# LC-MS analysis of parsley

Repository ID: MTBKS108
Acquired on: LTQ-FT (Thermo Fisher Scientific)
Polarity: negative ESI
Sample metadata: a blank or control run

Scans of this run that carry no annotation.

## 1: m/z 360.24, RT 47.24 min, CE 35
130.22 (4), 168.09 (7), 253.20 (8), 268.13 (6), 269.16 (5), 274.06 (4), 276.37 (25), 278.43 (5), 280.28 (11), 284.48 (6), 291.53 (4), 303.32 (15), 304.44 (4), 313.96 (100), 314.80 (7), 316.28 (28), 316.94 (6), 317.93 (5), 334.04 (3), 342.03 (98), 342.93 (31), 345.02 (5)

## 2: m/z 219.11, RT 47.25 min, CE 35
174.94 (8), 185.27 (1), 201.11 (100), 203.22 (1)

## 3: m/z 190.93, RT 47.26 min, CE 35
102.84 (3), 146.95 (100), 147.88 (2), 149.36 (1), 172.98 (2)

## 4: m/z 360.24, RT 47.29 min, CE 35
156.22 (7), 215.70 (10), 254.00 (5), 267.37 (8), 270.14 (19), 284.84 (7), 292.32 (27), 298.02 (13), 301.85 (6), 303.28 (12), 312.17 (15), 314.05 (100), 316.26 (12), 317.47 (27), 321.19 (7), 322.17 (8), 324.26 (8), 340.06 (27), 342.24 (81), 342.88 (7), 343.89 (20), 344.89 (11)

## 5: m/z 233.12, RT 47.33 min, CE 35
186.99 (3), 189.04 (6), 204.98 (1), 215.13 (100), 217.16 (4), 233.08 (9)

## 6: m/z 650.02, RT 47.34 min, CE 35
285.42 (32), 449.47 (15), 548.89 (39), 564.77 (46), 581.79 (42), 603.51 (100), 604.97 (14), 605.73 (15), 613.77 (14), 620.66 (15), 621.43 (44), 628.49 (28), 631.61 (78), 632.78 (18)

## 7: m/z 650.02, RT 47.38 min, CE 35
362.40 (61), 496.66 (28), 504.26 (52), 554.29 (34), 566.96 (53), 584.89 (29), 586.42 (18), 588.20 (53), 591.44 (48), 604.14 (100), 604.76 (20), 605.49 (44), 606.89 (33), 610.06 (35), 614.02 (53), 631.87 (35), 640.97 (45), 649.72 (81)

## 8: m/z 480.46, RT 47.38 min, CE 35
281.09 (20), 295.89 (17), 331.30 (22), 349.84 (30), 363.15 (32), 364.95 (53), 391.10 (34), 393.37 (17), 394.14 (43), 406.70 (31), 417.48 (22), 419.08 (55), 434.09 (57), 434.84 (45), 436.75 (41), 437.61 (26), 444.13 (81), 446.02 (24), 461.88 (100), 462.60 (66)

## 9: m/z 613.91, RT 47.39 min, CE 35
296.38 (21), 385.22 (50), 442.99 (35), 508.23 (19), 545.70 (91), 551.56 (45), 561.20 (21), 566.83 (20), 567.95 (54), 568.92 (100), 569.98 (28), 571.42 (52), 581.50 (79), 594.25 (26), 595.85 (44), 614.03 (56)

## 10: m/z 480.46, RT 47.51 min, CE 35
168.98 (11), 184.88 (7), 218.96 (8), 390.47 (6), 392.99 (9), 395.99 (11), 405.24 (3), 411.06 (7), 411.74 (14), 413.01 (11), 434.23 (100), 434.96 (22), 436.32 (8), 437.19 (9), 444.38 (8), 445.35 (6), 451.04 (11), 452.29 (9), 459.87 (15), 461.79 (28), 462.60 (11), 471.67 (8)

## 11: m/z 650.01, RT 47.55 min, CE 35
248.28 (24), 293.99 (22), 419.47 (27), 589.90 (45), 590.98 (72), 602.36 (20), 603.36 (38), 604.13 (32), 609.48 (43), 621.43 (47), 622.80 (24), 624.56 (100), 632.06 (36)

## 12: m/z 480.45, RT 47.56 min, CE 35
240.30 (8), 280.86 (23), 287.22 (12), 329.26 (11), 332.15 (11), 335.01 (8), 352.94 (10), 390.79 (11), 392.86 (8), 400.07 (15), 412.08 (12), 422.18 (21), 433.96 (100), 435.34 (36), 436.02 (11), 437.03 (19), 442.11 (19), 444.11 (69), 458.18 (24), 461.97 (84), 463.09 (35), 477.51 (11)

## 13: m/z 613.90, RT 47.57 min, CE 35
256.84 (48), 427.42 (48), 506.04 (50), 520.26 (25), 545.96 (61), 554.25 (58), 567.25 (100), 567.89 (96), 574.57 (64), 576.95 (31), 577.79 (71), 585.61 (30), 586.58 (23), 591.22 (74), 596.25 (75), 604.34 (31), 605.32 (27), 613.52 (27)

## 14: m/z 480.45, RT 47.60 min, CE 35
332.25 (43), 333.66 (9), 334.85 (12), 350.43 (15), 379.55 (52), 383.11 (44), 392.14 (24), 393.37 (21), 403.20 (12), 406.14 (12), 433.97 (98), 434.82 (52), 435.56 (18), 436.78 (44), 448.99 (42), 452.02 (17), 452.94 (13), 461.35 (71), 462.96 (100)

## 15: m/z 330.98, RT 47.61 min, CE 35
159.15 (7), 191.46 (7), 197.08 (6), 201.19 (8), 203.16 (6), 217.15 (6), 234.89 (5), 236.97 (5), 267.07 (8), 268.07 (6), 269.03 (5), 270.09 (6), 271.17 (8), 279.19 (12), 285.05 (64), 287.05 (49), 297.10 (6), 298.24 (10), 301.37 (5), 303.10 (4), 311.97 (5), 313.22 (100)

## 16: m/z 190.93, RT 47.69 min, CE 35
146.87 (100)

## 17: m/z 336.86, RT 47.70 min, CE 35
96.87 (2), 102.97 (2), 131.02 (3), 146.83 (16), 182.83 (2), 191.01 (75), 207.24 (3), 232.39 (1), 246.90 (1), 258.49 (3), 259.93 (1), 263.08 (5), 276.22 (2), 278.36 (1), 290.23 (2), 291.13 (41), 292.82 (100), 293.72 (1), 310.13 (1), 319.03 (18), 322.32 (1), 337.12 (7)

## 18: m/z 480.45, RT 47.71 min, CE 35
263.19 (25), 281.04 (19), 335.03 (26), 336.03 (16), 343.75 (13), 369.62 (17), 374.13 (12), 381.73 (12), 387.49 (25), 393.22 (30), 395.89 (22), 408.27 (11), 416.24 (37), 434.05 (100), 435.27 (27), 435.94 (54), 437.35 (28), 445.21 (53), 460.42 (25), 462.29 (13), 463.05 (33), 470.97 (38)

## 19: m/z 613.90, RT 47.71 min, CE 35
243.23 (37), 349.13 (22), 356.15 (22), 399.71 (12), 477.74 (12), 507.12 (15), 529.04 (28), 535.19 (30), 542.90 (10), 554.53 (15), 567.98 (65), 586.11 (25), 595.20 (39), 595.95 (100)

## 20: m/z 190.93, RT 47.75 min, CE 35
146.93 (100)

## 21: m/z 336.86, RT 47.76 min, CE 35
102.97 (3), 108.92 (2), 146.93 (21), 190.98 (78), 202.05 (1), 249.19 (2), 257.35 (1), 262.91 (8), 268.95 (6), 279.36 (2), 290.31 (7), 291.20 (8), 292.90 (100), 295.21 (9), 301.39 (7), 306.17 (2), 316.06 (2), 318.98 (22), 319.97 (1), 320.90 (4), 335.19 (2), 337.12 (2)

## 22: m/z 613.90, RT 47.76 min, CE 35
495.70 (26), 509.69 (81), 514.16 (35), 523.69 (40), 562.85 (78), 568.35 (39), 570.04 (100), 577.54 (27), 595.64 (67), 596.47 (74)

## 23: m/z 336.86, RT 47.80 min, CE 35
102.98 (1), 146.91 (19), 190.85 (100), 262.91 (9), 274.60 (2), 290.97 (1), 292.91 (75), 309.16 (2), 317.04 (2), 319.28 (5)

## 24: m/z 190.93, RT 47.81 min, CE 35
146.93 (100)

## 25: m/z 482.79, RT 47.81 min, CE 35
190.89 (4), 226.82 (4), 327.34 (2), 335.00 (5), 336.82 (100), 349.39 (3), 368.99 (5), 377.36 (4), 379.42 (4), 386.20 (3), 393.13 (13), 407.29 (7), 409.07 (2), 414.95 (3), 420.13 (3), 436.30 (10), 437.30 (14), 438.98 (9), 454.99 (4), 463.03 (4), 464.19 (3), 465.07 (18)

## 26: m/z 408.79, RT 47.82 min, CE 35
135.75 (1), 178.95 (3), 264.80 (2), 320.84 (2), 334.79 (10), 341.02 (5), 345.11 (1), 347.35 (1), 349.25 (2), 351.25 (2), 352.70 (1), 362.07 (6), 363.06 (7), 364.73 (100), 365.33 (7), 372.34 (2), 381.07 (2), 388.55 (2), 390.13 (2), 391.17 (1), 393.08 (2), 399.41 (6)

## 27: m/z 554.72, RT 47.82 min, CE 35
208.12 (5), 281.05 (2), 315.16 (2), 334.68 (10), 352.64 (3), 364.64 (7), 408.77 (54), 431.12 (4), 432.29 (6), 463.75 (2), 480.64 (100), 486.02 (3), 492.37 (3), 493.62 (2), 495.09 (2), 498.59 (17), 508.80 (24), 510.74 (4), 511.40 (7), 518.02 (2), 526.29 (6), 536.88 (3)

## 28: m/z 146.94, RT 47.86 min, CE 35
61.95 (2), 102.91 (100), 118.88 (2)

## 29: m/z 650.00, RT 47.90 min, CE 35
275.83 (44), 415.53 (26), 459.18 (26), 500.29 (18), 537.04 (22), 588.59 (30), 589.48 (15), 604.08 (57), 605.26 (52), 606.31 (100), 626.82 (42), 627.74 (48), 630.73 (21), 631.67 (31)

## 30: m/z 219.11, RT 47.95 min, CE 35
87.07 (1), 150.70 (1), 175.08 (8), 201.05 (100), 202.14 (1), 204.05 (1)

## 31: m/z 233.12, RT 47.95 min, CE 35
155.42 (1), 187.06 (1), 189.11 (4), 205.10 (1), 215.14 (100), 217.31 (3), 233.15 (4)

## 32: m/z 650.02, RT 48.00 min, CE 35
456.31 (13), 504.22 (24), 510.75 (21), 544.79 (15), 558.44 (20), 562.07 (29), 563.95 (10), 577.70 (7), 581.96 (11), 588.64 (38), 603.60 (19), 604.37 (29), 606.28 (100), 606.90 (69), 617.63 (56), 627.52 (22), 630.25 (25), 631.99 (38), 632.68 (19), 649.71 (15)

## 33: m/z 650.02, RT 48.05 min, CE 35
393.32 (20), 446.14 (44), 493.48 (32), 502.16 (87), 518.42 (43), 559.98 (51), 562.22 (49), 577.00 (40), 587.33 (47), 604.08 (38), 605.87 (70), 617.04 (15), 620.20 (73), 627.79 (50), 631.28 (74), 632.12 (100)

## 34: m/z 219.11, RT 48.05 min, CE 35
131.00 (1), 173.11 (2), 174.98 (15), 201.09 (100), 201.95 (2), 203.04 (1)

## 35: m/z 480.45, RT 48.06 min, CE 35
275.36 (22), 280.99 (24), 309.06 (6), 334.26 (14), 334.93 (100), 337.09 (24), 366.89 (19), 373.93 (7), 379.98 (37), 384.02 (7), 392.86 (15), 395.48 (9), 401.21 (13), 406.87 (68), 412.10 (9), 434.09 (50), 435.19 (20), 436.82 (46), 445.41 (9), 460.97 (10), 462.22 (10), 462.95 (16)

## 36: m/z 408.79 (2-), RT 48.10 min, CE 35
238.07 (2), 260.07 (1), 302.03 (3), 306.63 (2), 313.26 (2), 320.95 (5), 324.96 (2), 332.42 (1), 334.82 (13), 340.77 (2), 347.22 (1), 356.20 (1), 361.66 (3), 363.09 (12), 364.18 (8), 364.87 (100), 365.60 (1), 367.91 (4), 374.49 (3), 390.10 (5), 391.15 (11), 605.88 (2)

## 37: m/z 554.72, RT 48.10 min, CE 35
325.11 (8), 343.00 (5), 364.96 (7), 367.64 (6), 408.74 (83), 445.17 (10), 450.33 (11), 465.13 (7), 473.21 (7), 480.68 (100), 482.32 (7), 486.00 (38), 497.91 (11), 498.53 (35), 504.09 (11), 508.00 (9), 509.08 (39), 510.83 (32), 528.51 (12), 530.04 (4), 536.02 (11), 537.01 (9)

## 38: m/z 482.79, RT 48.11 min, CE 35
247.01 (8), 280.20 (5), 312.16 (3), 336.95 (100), 353.88 (3), 363.18 (4), 392.95 (10), 408.97 (6), 423.12 (5), 425.27 (3), 436.47 (24), 437.18 (8), 438.32 (3), 438.96 (30), 447.22 (6), 449.91 (4), 457.13 (3), 459.41 (5), 460.04 (8), 464.74 (5), 467.81 (11), 478.98 (6)

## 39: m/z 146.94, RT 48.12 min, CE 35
61.81 (1), 102.88 (100)

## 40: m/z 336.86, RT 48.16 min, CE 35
146.91 (12), 190.95 (100), 262.55 (3), 265.29 (1), 276.99 (3), 290.86 (4), 292.78 (55), 300.22 (1), 303.14 (1), 318.17 (3), 319.18 (8)

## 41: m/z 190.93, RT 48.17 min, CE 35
146.91 (100)

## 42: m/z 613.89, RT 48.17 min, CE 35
450.22 (28), 467.62 (56), 496.34 (42), 504.93 (34), 521.18 (19), 523.89 (34), 533.78 (34), 540.25 (36), 545.56 (17), 557.81 (90), 561.06 (27), 568.05 (100), 569.69 (71), 571.10 (17), 582.87 (73), 586.68 (87)

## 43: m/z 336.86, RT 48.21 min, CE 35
146.92 (14), 188.96 (4), 190.86 (100), 218.81 (2), 248.22 (1), 251.35 (2), 262.86 (13), 278.26 (3), 281.02 (1), 283.02 (4), 290.10 (1), 291.28 (12), 292.92 (87), 295.04 (3), 300.63 (1), 308.74 (3), 310.98 (1), 317.11 (3), 318.01 (5), 318.97 (20), 321.24 (4)

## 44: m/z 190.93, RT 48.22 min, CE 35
102.94 (1), 146.87 (100), 172.95 (2)

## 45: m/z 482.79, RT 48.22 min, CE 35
271.17 (7), 334.07 (5), 336.86 (100), 343.06 (5), 353.16 (5), 385.98 (9), 387.02 (9), 397.98 (5), 403.08 (18), 410.00 (13), 417.06 (15), 421.13 (7), 425.38 (6), 435.68 (33), 436.42 (21), 437.09 (11), 438.43 (29), 439.31 (30), 447.35 (14), 450.95 (7), 460.80 (22), 465.08 (38)

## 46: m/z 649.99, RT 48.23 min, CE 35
500.98 (37), 540.20 (10), 543.28 (48), 549.82 (7), 558.09 (15), 560.16 (9), 565.31 (8), 604.13 (88), 605.07 (100), 606.32 (51), 618.02 (44), 626.44 (27), 629.48 (27), 631.85 (32), 632.63 (21)

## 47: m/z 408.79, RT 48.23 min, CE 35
193.11 (5), 236.93 (3), 250.97 (2), 318.00 (4), 320.11 (3), 329.39 (5), 334.91 (7), 336.87 (3), 341.03 (3), 348.21 (5), 351.03 (5), 352.86 (3), 362.43 (28), 364.09 (14), 364.84 (100), 369.68 (6), 371.91 (6), 373.40 (12), 380.38 (4), 390.41 (6), 391.02 (5), 399.96 (3)

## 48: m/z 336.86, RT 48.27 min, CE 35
146.89 (16), 190.94 (100), 207.91 (1), 262.85 (4), 291.19 (2), 292.79 (70), 318.43 (2), 319.15 (5)

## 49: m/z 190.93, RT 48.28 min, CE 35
146.94 (100)

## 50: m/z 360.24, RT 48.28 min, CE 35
162.76 (5), 184.24 (20), 186.29 (15), 222.41 (18), 228.45 (4), 240.19 (14), 272.03 (5), 273.08 (9), 278.37 (8), 291.99 (5), 294.39 (12), 296.67 (5), 300.07 (12), 314.04 (100), 314.99 (7), 315.93 (33), 317.37 (24), 322.38 (6), 340.36 (12), 341.14 (7), 342.29 (92), 343.16 (6)

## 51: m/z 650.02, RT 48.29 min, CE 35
241.16 (16), 396.24 (20), 422.54 (17), 479.32 (19), 496.32 (28), 506.20 (32), 522.34 (14), 562.16 (10), 567.03 (14), 576.14 (26), 577.68 (38), 585.74 (36), 586.88 (25), 603.70 (100), 605.10 (21), 606.50 (65), 607.16 (51), 608.28 (14), 612.14 (68), 632.60 (14), 640.40 (21), 641.32 (42)

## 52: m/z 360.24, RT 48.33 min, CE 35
184.08 (31), 184.86 (11), 202.05 (7), 214.68 (24), 226.39 (6), 228.25 (6), 267.45 (6), 270.21 (11), 271.06 (6), 278.32 (28), 284.39 (5), 286.98 (5), 288.00 (10), 289.28 (8), 296.40 (8), 314.16 (100), 317.11 (17), 332.17 (19), 342.29 (100), 343.25 (18), 344.16 (32), 344.89 (29)

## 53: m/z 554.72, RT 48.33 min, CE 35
307.60 (3), 309.12 (3), 341.13 (2), 344.12 (4), 365.04 (8), 408.83 (36), 455.20 (2), 464.81 (2), 473.39 (1), 479.47 (3), 480.77 (100), 498.47 (17), 507.14 (3), 508.39 (14), 509.29 (4), 510.46 (17), 526.22 (2), 531.48 (2), 532.38 (2), 536.62 (13), 539.95 (2)

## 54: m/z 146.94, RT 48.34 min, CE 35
102.93 (100), 118.99 (3)

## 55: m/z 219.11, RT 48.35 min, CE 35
174.98 (8), 201.06 (100), 201.91 (1), 203.11 (2)

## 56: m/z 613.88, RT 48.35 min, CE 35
249.26 (6), 376.31 (10), 409.17 (6), 468.06 (10), 490.21 (18), 524.21 (27), 525.33 (16), 558.40 (5), 567.88 (100), 569.49 (33), 570.73 (16), 595.87 (43), 596.82 (5)

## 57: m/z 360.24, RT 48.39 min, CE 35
184.09 (29), 198.40 (3), 214.08 (34), 219.16 (6), 222.13 (19), 228.33 (5), 284.16 (6), 292.23 (6), 294.29 (5), 300.06 (3), 313.26 (6), 314.28 (93), 315.38 (20), 316.11 (3), 317.28 (3), 321.97 (8), 324.13 (6), 330.01 (4), 340.36 (9), 340.98 (3), 342.22 (100), 343.08 (7)

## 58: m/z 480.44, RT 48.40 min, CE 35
184.99 (19), 193.09 (17), 330.89 (14), 334.94 (52), 336.06 (31), 342.82 (18), 358.18 (15), 360.31 (10), 368.18 (39), 384.43 (35), 394.05 (32), 407.06 (41), 412.52 (45), 417.16 (41), 419.05 (44), 433.76 (41), 437.10 (100), 438.14 (19), 444.24 (18), 451.98 (15), 462.22 (61), 463.17 (11)

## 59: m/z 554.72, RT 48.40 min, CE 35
270.74 (3), 314.25 (7), 408.82 (32), 410.84 (4), 417.93 (3), 451.43 (2), 458.47 (3), 480.69 (100), 481.69 (7), 491.16 (2), 492.62 (8), 497.21 (2), 498.53 (11), 508.67 (21), 511.05 (2), 518.15 (3), 519.33 (2), 536.45 (2), 537.20 (3), 538.13 (2), 540.80 (6), 554.55 (2)

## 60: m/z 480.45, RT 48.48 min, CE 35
168.98 (13), 248.92 (16), 281.11 (9), 296.12 (18), 335.07 (100), 352.38 (11), 360.31 (15), 364.04 (20), 389.86 (18), 392.67 (31), 395.19 (7), 412.02 (27), 417.28 (14), 418.43 (8), 433.99 (38), 435.32 (67), 436.77 (61), 443.98 (74), 457.08 (18), 461.80 (44), 462.82 (14), 465.19 (9)
